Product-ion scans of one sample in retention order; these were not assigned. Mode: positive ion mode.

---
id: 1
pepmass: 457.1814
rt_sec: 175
x: [134.048,146.087,152.081,164.072,172.081,188.109,204.083,260.120,311.379,312.823,315.091,331.072,332.099,333.103,335.163,397.759,406.009,437.136]
h: [8,9,9,38,9,8,8,12,8,9,10,9,100,24,9,8,10,11]

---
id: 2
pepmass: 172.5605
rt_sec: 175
x: [110.016,118.045,122.019,132.005,136.038,139.043,142.029,145.042,149.987,150.012,150.034,151.029,159.039,160.038,168.040]
h: [11,15,8,33,8,11,8,18,11,74,100,27,58,12,9]

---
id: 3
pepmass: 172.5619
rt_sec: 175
x: [111.039,118.048,123.044,136.034,141.027,146.035,148.977,149.024,150.011,150.033,151.031,159.038,160.036,164.046,168.043]
h: [4,9,4,9,4,4,4,5,14,100,15,88,19,4,7]

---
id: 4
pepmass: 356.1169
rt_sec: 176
x: [193.105,199.176,207.995,213.056,219.092,239.130,242.001,255.070,256.995,258.066,269.073,283.063,284.067,285.060,286.064,303.074,317.038,356.112]
h: [7,6,6,6,19,6,8,19,6,6,6,100,27,16,15,7,8,66]

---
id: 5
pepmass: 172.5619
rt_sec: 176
x: [111.040,116.019,118.047,119.049,136.035,145.040,150.033,151.032,152.008,159.038,160.037,163.004]
h: [3,4,5,4,6,8,100,15,3,94,22,3]

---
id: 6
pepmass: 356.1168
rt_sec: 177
x: [107.048,157.084,193.050,206.076,227.186,240.030,255.075,268.022,268.045,283.063,284.067,285.062,311.062,328.107,341.032,354.276,354.411,356.116]
h: [9,9,10,9,16,9,9,9,9,100,16,15,10,9,9,13,8,78]

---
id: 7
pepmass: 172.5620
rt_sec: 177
x: [118.048,119.051,123.041,128.025,132.045,136.037,141.027,145.039,150.033,151.031,159.038,160.036,168.044]
h: [5,5,3,3,4,5,5,4,100,23,88,19,5]

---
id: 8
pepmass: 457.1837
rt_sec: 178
x: [116.995,127.045,149.913,164.070,184.102,191.071,201.090,212.082,267.090,272.083,314.086,318.952,332.098,333.103,344.112,363.092,443.505,457.185]
h: [7,10,8,11,9,8,7,9,7,8,18,8,100,10,11,8,8,10]

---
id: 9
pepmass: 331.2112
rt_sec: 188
x: [83.052,99.041,124.069,137.865,149.059,187.096,201.120,214.862,286.076,288.950,295.000,295.929,308.189,316.151,321.682,328.983,329.191,331.210]
h: [6,6,5,5,16,5,5,5,6,6,5,5,6,5,5,6,9,100]

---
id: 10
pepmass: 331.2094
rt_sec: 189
x: [89.061,99.038,122.024,146.050,149.058,189.082,219.038,225.113,239.011,253.936,280.158,282.142,287.963,288.974,321.085,324.010,329.192,331.208]
h: [3,3,3,3,14,5,3,3,4,4,3,4,4,3,3,3,14,100]

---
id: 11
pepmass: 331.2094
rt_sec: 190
x: [107.077,123.038,149.059,152.080,196.210,216.979,239.160,247.056,267.036,272.088,275.968,280.040,293.054,296.253,301.015,302.107,329.191,331.210]
h: [3,3,14,3,3,4,3,3,3,3,3,3,5,3,3,3,11,100]

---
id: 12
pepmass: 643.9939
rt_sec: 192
x: [112.116,168.068,236.107,240.142,326.927,347.010,376.906,384.956,423.190,446.110,492.695,522.618,546.066,565.556,574.665,617.179,622.053,641.004]
h: [63,76,66,95,68,63,84,74,68,100,76,68,79,71,66,79,71,66]

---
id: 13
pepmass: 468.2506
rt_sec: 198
x: [110.071,127.111,137.058,176.138,208.102,257.069,269.121,270.136,271.146,283.088,283.144,344.173,345.176,387.166,401.752,436.203,466.240,468.250]
h: [10,11,15,11,10,11,13,10,32,11,11,100,27,11,11,11,25,89]

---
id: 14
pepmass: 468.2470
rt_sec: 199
x: [180.108,213.135,235.126,277.310,285.160,286.170,300.953,343.161,344.170,345.176,374.669,406.990,418.346,423.048,432.170,444.161,466.239,468.253]
h: [22,10,11,12,27,14,11,17,100,23,12,13,12,13,11,14,40,96]

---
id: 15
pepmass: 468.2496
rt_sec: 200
x: [156.003,158.071,211.115,212.137,244.138,251.940,275.713,283.147,285.154,305.042,343.166,344.178,345.175,348.734,440.160,466.218,466.292,468.252]
h: [11,11,22,14,11,12,12,15,17,13,33,96,23,12,12,36,13,100]

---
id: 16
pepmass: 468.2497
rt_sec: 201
x: [129.102,165.073,211.119,223.114,225.138,253.897,285.158,286.158,308.127,313.222,344.175,345.175,383.999,451.286,466.230,466.254,466.296,468.246]
h: [7,9,10,7,6,7,26,7,7,7,100,17,7,8,8,7,10,66]

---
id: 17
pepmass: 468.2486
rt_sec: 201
x: [157.075,211.121,212.131,213.138,269.131,270.131,271.146,285.158,321.287,343.165,344.172,345.178,403.498,425.895,429.137,466.235,466.293,468.250]
h: [6,8,9,6,8,12,6,18,6,14,98,13,8,7,6,11,9,100]

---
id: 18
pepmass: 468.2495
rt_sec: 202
x: [140.068,211.123,235.002,265.031,269.131,271.138,285.158,286.169,308.104,329.156,343.162,344.175,345.169,346.131,426.012,466.236,466.284,468.248]
h: [8,23,5,5,10,9,16,10,6,6,7,60,10,7,6,15,7,100]

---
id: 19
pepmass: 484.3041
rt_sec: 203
x: [84.046,111.080,138.051,156.075,179.013,187.111,353.892,358.146,405.436,406.890,420.283,421.293,422.662,429.167,438.286,441.301,466.299,484.302]
h: [8,7,8,16,9,10,13,8,7,9,10,7,7,7,11,7,13,100]

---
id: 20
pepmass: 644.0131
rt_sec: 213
x: [85.016,180.106,198.013,218.107,271.099,280.135,300.988,331.163,334.171,355.074,390.243,408.098,461.295,537.068,556.178,567.200,640.998,644.015]
h: [9,12,10,11,9,10,10,9,10,9,9,9,9,10,11,10,13,100]

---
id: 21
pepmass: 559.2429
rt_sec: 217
x: [166.081,180.101,181.104,215.105,237.008,237.114,250.875,257.090,301.154,303.171,304.154,304.177,462.788,467.375,484.044,500.038,511.780,543.805]
h: [9,100,12,7,6,7,8,6,18,70,7,8,6,7,6,7,7,7]

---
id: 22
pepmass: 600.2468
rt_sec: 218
x: [124.062,180.103,198.019,238.281,255.159,301.154,303.172,304.164,325.977,337.221,360.936,431.151,444.051,475.246,525.123,559.669,564.652,591.323]
h: [8,100,7,7,10,21,86,10,7,7,7,7,7,7,8,7,8,7]

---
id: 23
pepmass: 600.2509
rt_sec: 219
x: [124.073,138.088,164.080,180.102,260.116,298.084,299.139,300.146,301.155,303.170,304.133,304.174,305.172,422.013,453.272,476.175,509.048,598.239]
h: [10,6,6,100,7,8,17,6,24,74,7,6,11,6,6,8,7,7]

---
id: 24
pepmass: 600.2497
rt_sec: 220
x: [124.078,162.092,180.102,181.099,217.099,257.125,299.143,301.155,302.163,303.126,303.168,304.178,347.144,373.045,427.174,461.002,481.585,598.231]
h: [4,4,85,13,6,4,7,26,4,4,100,8,4,3,3,3,3,9]

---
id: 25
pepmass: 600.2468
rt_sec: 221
x: [124.074,134.099,138.088,161.003,166.072,169.125,180.101,181.105,298.084,299.141,301.152,302.156,303.171,304.172,358.668,442.155,452.957,503.079]
h: [14,5,5,4,4,4,83,11,9,5,25,5,100,20,5,4,5,4]

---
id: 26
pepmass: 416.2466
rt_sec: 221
x: [87.056,134.103,144.104,150.007,159.117,161.133,177.123,185.131,186.132,192.060,209.130,240.121,293.213,299.105,367.192,387.039,395.120,416.250]
h: [8,8,9,9,8,9,8,9,9,9,12,8,9,8,8,8,8,100]

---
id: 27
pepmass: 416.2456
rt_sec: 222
x: [85.030,143.008,144.099,166.113,171.063,185.130,197.045,197.079,271.143,288.896,292.106,299.140,300.248,303.185,319.846,332.139,333.942,416.249]
h: [20,8,14,9,6,6,8,6,6,8,6,10,7,9,8,7,6,100]

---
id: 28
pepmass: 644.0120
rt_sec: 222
x: [160.139,166.089,186.806,256.071,273.953,305.097,337.201,343.016,385.961,397.309,498.291,535.952,540.452,565.488,565.832,602.182,622.020,644.010]
h: [11,10,16,9,11,12,13,12,10,13,10,14,10,11,9,11,10,100]

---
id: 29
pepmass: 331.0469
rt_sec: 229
x: [94.066,120.087,121.097,149.057,190.955,203.063,228.221,252.131,260.906,264.895,269.047,273.160,285.108,313.038,314.033,315.039,316.975,331.047]
h: [11,10,15,14,10,11,10,12,14,11,20,12,12,66,10,24,12,100]

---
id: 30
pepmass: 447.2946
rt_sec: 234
x: [109.102,123.083,151.079,156.123,159.088,180.100,188.126,292.203,301.993,352.192,380.169,385.007,401.471,410.197,412.285,414.651,445.236,447.293]
h: [4,5,4,4,3,4,4,4,5,4,3,5,3,6,5,4,5,100]

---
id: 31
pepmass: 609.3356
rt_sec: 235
x: [180.055,180.101,181.104,182.082,212.921,241.073,299.146,303.168,304.175,360.106,363.070,373.245,470.072,470.309,476.098,484.242,587.286,609.327]
h: [9,100,21,12,9,8,8,32,17,9,10,9,10,9,10,16,9,13]

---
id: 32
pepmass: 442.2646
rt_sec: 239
x: [85.028,119.085,128.955,144.098,145.061,189.018,195.111,196.075,275.119,284.127,298.878,351.242,357.219,408.413,412.774,412.906,426.168,442.261]
h: [9,7,6,10,6,7,7,6,7,7,8,7,6,7,6,6,6,100]

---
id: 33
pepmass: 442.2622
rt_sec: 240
x: [79.055,85.029,107.084,113.043,114.058,144.104,253.046,269.081,286.120,341.093,348.002,353.177,371.262,372.981,378.130,407.142,426.944,442.263]
h: [7,16,7,7,7,10,6,6,6,6,6,8,6,6,7,7,7,100]

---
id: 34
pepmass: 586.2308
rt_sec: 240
x: [239.147,283.142,343.165,344.174,349.082,395.019,402.095,439.697,462.204,463.102,463.208,464.217,465.220,466.232,467.348,519.992,527.186,573.781]
h: [10,8,100,19,10,7,7,7,9,7,8,16,13,9,8,9,11,9]

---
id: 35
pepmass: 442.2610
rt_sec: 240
x: [85.026,131.084,135.079,136.123,140.023,144.104,153.046,161.134,173.135,258.084,264.092,291.154,331.200,360.101,414.157,430.484,440.333,442.262]
h: [10,10,7,7,7,11,7,8,8,7,7,8,7,7,8,8,11,100]

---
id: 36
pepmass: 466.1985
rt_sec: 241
x: [111.115,142.921,174.093,282.132,283.114,286.124,304.104,316.120,342.948,343.137,355.252,392.167,397.271,401.120,415.323,463.289,464.318,466.197]
h: [8,9,10,9,9,8,13,16,9,9,9,9,11,10,10,15,8,100]

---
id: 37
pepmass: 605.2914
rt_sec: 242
x: [124.074,166.085,180.101,187.114,299.136,301.162,302.168,303.127,303.165,304.133,369.097,387.256,411.219,430.231,468.246,480.211,481.212,603.216]
h: [11,13,100,12,14,17,11,13,34,11,12,12,17,13,13,30,19,11]

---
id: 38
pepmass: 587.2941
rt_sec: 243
x: [225.139,269.128,302.129,331.163,333.180,334.189,343.100,343.165,344.171,346.191,348.206,421.251,462.203,463.213,464.215,465.230,466.240,585.268]
h: [7,10,5,17,12,5,6,100,20,12,9,6,12,14,25,11,12,6]

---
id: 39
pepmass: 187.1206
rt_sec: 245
x: [85.029,124.987,127.087,128.950,133.104,145.014,145.954,146.968,159.024,163.121,181.954,187.121]
h: [6,5,8,10,11,7,5,6,4,12,17,100]

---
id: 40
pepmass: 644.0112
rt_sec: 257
x: [147.045,235.100,252.102,254.048,298.871,382.096,384.934,391.108,431.321,444.521,454.363,472.985,481.396,485.188,486.739,518.542,642.408,644.009]
h: [9,8,12,9,13,9,11,9,11,9,11,12,9,12,9,9,11,100]

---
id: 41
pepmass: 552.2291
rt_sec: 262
x: [149.129,154.937,177.110,218.087,305.046,357.286,413.238,432.250,449.263,469.741,493.199,503.705,509.197,511.206,526.207,529.211,530.211,531.217]
h: [11,10,10,12,11,13,56,13,21,12,19,13,16,28,11,100,35,17]

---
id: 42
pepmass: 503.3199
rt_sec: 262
x: [81.070,133.095,171.085,176.138,177.123,210.947,269.027,271.151,322.235,428.894,432.018,444.059,447.294,456.519,462.131,500.368,501.267,503.320]
h: [11,8,9,10,10,12,10,9,8,8,9,9,10,11,9,10,19,100]

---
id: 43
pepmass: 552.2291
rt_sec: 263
x: [123.011,215.148,291.964,329.158,394.850,395.220,413.236,414.189,414.244,431.241,432.251,493.192,494.195,511.204,529.214,530.212,531.215,549.311]
h: [12,11,10,13,10,27,37,11,13,24,13,18,13,24,100,19,18,13]

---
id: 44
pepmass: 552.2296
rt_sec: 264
x: [121.067,146.096,201.163,395.233,413.241,414.232,431.247,432.246,439.302,493.192,497.040,511.209,529.170,529.215,530.214,531.211,536.141,547.239]
h: [8,7,7,19,29,9,13,7,7,16,8,14,12,100,34,15,7,7]

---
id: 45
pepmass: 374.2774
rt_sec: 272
x: [119.086,145.101,147.118,157.100,159.116,185.131,197.132,199.147,213.166,227.177,239.179,245.154,254.204,337.252,355.263,356.268,357.266,374.278]
h: [4,6,4,4,7,4,3,7,6,5,11,7,7,6,100,30,4,9]

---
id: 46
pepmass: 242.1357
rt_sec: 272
x: [81.071,107.082,145.030,151.088,159.075,165.934,177.047,177.087,180.090,183.081,193.042,197.107,203.101,215.108,215.127,224.122,233.130,242.134]
h: [15,11,8,9,10,10,8,8,10,8,10,9,10,15,12,48,78,100]

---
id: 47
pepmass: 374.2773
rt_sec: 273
x: [133.101,145.100,159.116,171.117,185.132,199.148,213.163,227.180,239.180,245.153,254.204,273.184,319.241,337.252,355.263,356.266,357.270,374.277]
h: [3,4,5,3,4,4,5,4,7,8,4,3,3,6,100,25,4,9]

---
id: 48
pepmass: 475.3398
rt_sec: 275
x: [118.921,123.054,202.177,236.031,241.202,255.098,275.159,285.147,286.196,323.218,347.245,355.269,386.133,405.003,412.332,415.745,462.249,475.337]
h: [5,7,6,6,5,8,5,5,5,5,7,7,5,7,5,6,5,100]

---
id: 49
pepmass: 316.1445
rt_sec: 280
x: [96.083,105.034,120.076,121.086,122.058,124.075,149.060,180.076,180.103,196.064,204.026,214.074,222.046,240.055,241.059,258.065,303.175,316.144]
h: [9,10,10,13,9,12,75,12,100,20,9,9,19,36,13,23,23,24]

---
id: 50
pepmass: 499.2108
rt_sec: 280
x: [84.080,121.103,133.103,135.120,142.939,159.119,185.132,197.079,293.959,297.213,322.259,365.046,418.266,437.261,453.204,496.309,497.317,497.352]
h: [8,10,10,9,100,9,16,8,10,11,9,8,8,15,10,11,17,15]

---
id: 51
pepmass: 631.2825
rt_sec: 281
x: [132.033,180.103,204.032,222.046,224.064,227.082,236.060,347.125,365.102,365.145,400.126,401.147,506.198,508.206,509.160,524.206,629.267,631.283]
h: [12,11,13,24,15,12,12,100,16,34,11,17,25,33,14,12,22,97]

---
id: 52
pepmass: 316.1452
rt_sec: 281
x: [124.076,138.095,149.058,166.081,178.051,180.103,200.058,204.035,209.070,214.080,222.043,222.067,236.058,238.142,240.057,242.068,258.078,303.171]
h: [18,14,43,8,11,100,10,9,9,9,9,9,10,8,23,9,8,26]

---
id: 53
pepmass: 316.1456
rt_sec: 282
x: [120.075,138.097,149.059,150.064,161.015,180.103,181.111,196.068,204.029,206.044,233.232,240.052,255.104,258.070,263.990,293.109,303.169,304.166]
h: [11,12,44,10,10,100,28,20,13,19,11,38,11,27,9,13,27,21]

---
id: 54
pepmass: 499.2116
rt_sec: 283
x: [85.028,95.088,129.079,142.938,159.107,162.110,170.065,231.148,267.066,270.108,313.274,317.162,379.190,419.216,419.258,434.977,466.515,497.314]
h: [10,12,7,100,7,9,13,6,10,8,12,7,8,12,8,9,12,16]

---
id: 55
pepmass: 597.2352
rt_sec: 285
x: [124.076,180.102,180.944,181.105,221.009,253.143,272.966,303.168,304.171,305.170,343.167,344.170,426.321,464.198,469.250,522.073,574.998,594.333]
h: [22,100,12,66,13,11,13,96,89,17,21,30,11,18,33,17,12,41]

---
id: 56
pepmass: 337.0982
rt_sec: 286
x: [86.094,131.988,153.005,180.102,197.117,267.075,271.996,294.124,298.923,299.145,303.166,316.138,318.152,320.930,327.094,328.160,330.969,331.219]
h: [26,31,27,100,23,23,35,22,23,25,38,22,22,32,39,26,23,72]

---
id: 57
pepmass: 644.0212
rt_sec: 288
x: [161.124,287.219,318.134,343.195,361.105,396.825,425.918,496.203,525.104,539.956,567.950,580.015,596.199,611.192,631.785,641.069,642.369,644.017]
h: [11,10,11,12,12,10,13,11,10,13,10,10,10,11,10,12,12,100]

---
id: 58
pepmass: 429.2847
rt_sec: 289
x: [86.102,95.083,119.085,121.104,160.118,212.129,231.229,255.080,267.066,318.222,362.992,367.112,371.132,377.293,406.661,413.302,414.313,429.283]
h: [13,12,19,16,10,10,17,14,10,12,15,12,11,16,13,45,11,100]

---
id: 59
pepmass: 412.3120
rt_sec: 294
x: [120.081,133.123,147.115,175.077,197.045,216.113,240.241,253.127,266.116,274.909,313.213,348.164,357.224,371.032,374.373,387.067,409.718,410.295]
h: [46,61,47,51,46,47,49,47,51,54,53,49,61,75,54,67,53,100]

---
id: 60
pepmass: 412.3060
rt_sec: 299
x: [85.027,119.088,121.099,130.088,135.114,197.191,205.200,231.071,245.127,253.147,272.982,312.974,323.143,334.012,394.257,396.234,410.288,412.302]
h: [19,9,9,9,9,11,9,9,8,9,8,8,12,16,13,9,29,100]

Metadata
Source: Homo sapiens
MS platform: impact
Preparation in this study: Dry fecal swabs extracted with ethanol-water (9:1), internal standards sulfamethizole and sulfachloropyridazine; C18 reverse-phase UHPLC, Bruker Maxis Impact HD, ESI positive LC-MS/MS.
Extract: ethanol-water (9:1)
Time: day 12
Material: feces
Method: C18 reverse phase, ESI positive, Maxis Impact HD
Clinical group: healthy
Title: Malawi Legume Study
